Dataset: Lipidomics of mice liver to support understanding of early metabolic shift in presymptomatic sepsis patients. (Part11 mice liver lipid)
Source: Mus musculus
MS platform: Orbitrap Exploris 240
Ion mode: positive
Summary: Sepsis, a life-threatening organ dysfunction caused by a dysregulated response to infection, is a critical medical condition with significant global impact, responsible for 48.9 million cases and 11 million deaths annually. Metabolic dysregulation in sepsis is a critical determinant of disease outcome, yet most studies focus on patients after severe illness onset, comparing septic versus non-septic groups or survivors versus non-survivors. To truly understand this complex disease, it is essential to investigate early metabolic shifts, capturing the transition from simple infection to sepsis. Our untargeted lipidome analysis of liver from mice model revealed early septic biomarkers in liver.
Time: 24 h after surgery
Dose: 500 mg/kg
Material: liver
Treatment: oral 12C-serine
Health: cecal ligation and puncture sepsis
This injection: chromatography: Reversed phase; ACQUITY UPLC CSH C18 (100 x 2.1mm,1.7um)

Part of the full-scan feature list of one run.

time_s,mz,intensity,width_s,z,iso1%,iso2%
931,847.678,3.4e6,6,1,57,18
931,863.652,2.4e6,6,1,60,23
932,898.784,2.9e6,8,1,65,24
934,868.739,1.9e7,5,1,63,24
934,873.694,9.1e6,5,1,60,19
934,889.668,6.1e6,5,1,58,22
934,915.765,1.7e6,3,2,111,-
934,924.801,6.8e6,6,1,71,23
934,910.786,3.5e6,5,1,69,27
934,893.742,1.5e6,6,-,-,-
935,923.710,3.4e6,5,1,64,-
935,939.684,2.8e6,5,1,62,-
936,918.754,8.4e6,5,1,62,-
936,974.816,2.4e6,7,1,74,-
936,960.801,1.5e6,5,1,71,-
936,894.754,2.6e7,5,1,63,24
936,899.710,1.1e7,5,1,60,19
936,950.817,9.6e6,4,1,68,24
936,915.684,6.7e6,5,1,60,23
936,922.785,5.0e6,5,1,54,-
936,936.801,4.8e6,5,1,71,24
936,202.078,2.0e6,8,1,14,-
938,944.770,1.3e7,4,1,68,29
938,949.726,5.7e6,4,1,66,20
938,965.699,4.6e6,4,1,68,31
938,1000.833,4.4e6,4,1,72,25
938,972.801,2.5e6,4,1,66,-
938,986.817,2.5e6,4,1,75,25
945,792.707,2.6e6,5,1,49,16
946,839.654,2.2e6,5,1,58,22
947,818.723,9.2e6,5,1,56,18
947,874.784,4.6e6,5,1,59,19
947,925.725,4.5e6,5,1,60,21
947,823.678,4.3e6,5,1,56,14
947,976.832,3.4e6,5,1,64,-
947,941.699,3.3e6,4,1,64,-
947,946.785,2.8e6,5,1,72,-
947,948.799,2.5e6,5,1,57,-
947,962.817,1.8e6,5,1,70,-
947,860.770,1.7e6,5,1,58,19
